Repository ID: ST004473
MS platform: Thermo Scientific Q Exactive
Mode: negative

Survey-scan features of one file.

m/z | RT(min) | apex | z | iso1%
106.923 | 2.88 | 9.9e5 | - | -
839.005 | 2.89 | 2.0e5 | - | -
836.010 | 2.90 | 3.1e5 | 1 | 75
246.983 | 2.91 | 1.1e6 | - | -
595.497 | 2.91 | 2.2e5 | - | -
498.991 | 2.91 | 3.5e5 | - | -
596.496 | 2.91 | 3.0e5 | - | -
465.985 | 2.91 | 2.6e5 | - | -
355.985 | 2.92 | 1.2e6 | - | -
382.486 | 2.92 | 6.3e5 | - | -
466.984 | 2.92 | 4.0e5 | - | -
303.980 | 2.92 | 1.6e6 | - | -
409.987 | 2.92 | 9.4e5 | - | -
357.982 | 2.92 | 7.8e5 | - | -
305.977 | 2.92 | 6.6e5 | - | -
434.491 | 2.92 | 3.1e5 | - | -
597.495 | 2.92 | 2.9e5 | - | -
624.995 | 2.92 | 2.4e5 | - | -
329.483 | 2.93 | 1.6e6 | - | -
328.485 | 2.93 | 1.3e6 | - | -
462.990 | 2.93 | 1.2e6 | 1 | 48
353.988 | 2.93 | 4.9e5 | - | -
491.488 | 2.93 | 3.6e5 | - | -
352.989 | 2.93 | 3.6e5 | - | -
623.997 | 2.93 | 2.9e5 | - | -
513.996 | 2.93 | 2.4e5 | - | -
199.970 | 2.94 | 8.0e5 | - | -
489.491 | 2.94 | 5.1e5 | - | -
435.489 | 2.94 | 4.3e5 | - | -
332.479 | 2.94 | 3.5e5 | - | -
498.325 | 2.94 | 3.3e5 | - | -
598.494 | 2.94 | 2.7e5 | - | -
159.030 | 2.94 | 2.7e5 | - | -
438.485 | 2.94 | 2.6e5 | - | -
785.003 | 2.94 | 2.2e5 | - | -
331.480 | 2.94 | 7.7e5 | - | -
458.996 | 2.94 | 2.1e5 | - | -
695.333 | 2.95 | 2.8e5 | - | -
74.940 | 2.95 | 1.1e6 | - | -
146.967 | 2.95 | 3.3e5 | - | -
275.481 | 2.95 | 2.8e5 | - | -
515.993 | 2.96 | 5.2e5 | - | -
461.991 | 2.96 | 5.1e5 | - | -
437.486 | 2.96 | 4.6e5 | - | -
488.493 | 2.96 | 4.1e5 | - | -
499.656 | 2.96 | 2.9e5 | - | -
307.974 | 2.96 | 2.0e5 | - | -
460.993 | 2.96 | 8.2e5 | - | -
622.000 | 2.96 | 2.8e5 | - | -
695.999 | 2.96 | 2.2e5 | - | -
252.974 | 2.97 | 4.3e5 | - | -
836.675 | 2.97 | 2.0e5 | - | -
694.667 | 2.99 | 2.4e5 | - | -
356.983 | 3.00 | 1.6e6 | - | -
101.024 | 3.00 | 9.1e5 | - | -
358.980 | 3.00 | 6.7e5 | - | -
145.014 | 3.00 | 2.5e5 | - | -
840.003 | 3.00 | 2.4e5 | - | -
199.134 | 3.00 | 2.0e5 | - | -
543.492 | 3.00 | 2.2e5 | - | -
517.990 | 3.04 | 4.4e5 | - | -
83.050 | 3.04 | 2.0e5 | - | -
301.093 | 3.05 | 2.1e5 | - | -
90.019 | 3.06 | 2.4e5 | - | -
103.040 | 3.07 | 5.1e5 | - | -
622.998 | 3.07 | 2.7e5 | - | -
297.099 | 3.08 | 2.3e5 | - | -
131.035 | 3.08 | 2.5e5 | - | -
189.041 | 3.09 | 6.5e5 | - | -
145.051 | 3.09 | 6.0e5 | - | -
88.004 | 3.09 | 2.5e5 | - | -
123.049 | 3.11 | 6.4e5 | - | -
108.029 | 3.11 | 3.2e5 | - | -
77.015 | 3.11 | 2.2e5 | - | -
92.035 | 3.13 | 4.0e5 | - | -
231.124 | 3.13 | 2.4e5 | - | -
215.129 | 3.13 | 3.6e5 | - | -
218.104 | 3.15 | 1.7e6 | - | -
254.080 | 3.15 | 3.2e5 | - | -
246.107 | 3.15 | 2.9e5 | - | -
201.041 | 3.15 | 2.2e5 | - | -
464.302 | 3.15 | 3.3e5 | - | -
845.569 | 3.15 | 2.4e5 | - | -
173.082 | 3.16 | 2.5e5 | - | -
245.067 | 3.17 | 3.4e5 | - | -
172.106 | 3.17 | 2.2e5 | - | -
99.009 | 3.18 | 2.1e5 | - | -
275.150 | 3.18 | 2.2e5 | - | -
542.494 | 3.19 | 2.1e5 | - | -
128.035 | 3.19 | 9.0e5 | - | -
151.040 | 3.21 | 2.3e5 | - | -
792.533 | 3.23 | 5.7e5 | - | -
840.577 | 3.23 | 2.9e5 | 1 | 54
864.577 | 3.23 | 2.0e5 | - | -
794.530 | 3.23 | 2.4e5 | - | -
138.020 | 3.23 | 2.2e5 | - | -
836.675 | 3.23 | 2.1e5 | - | -
158.082 | 3.24 | 4.0e5 | - | -
793.536 | 3.25 | 2.7e5 | - | -
131.071 | 3.25 | 2.5e5 | - | -
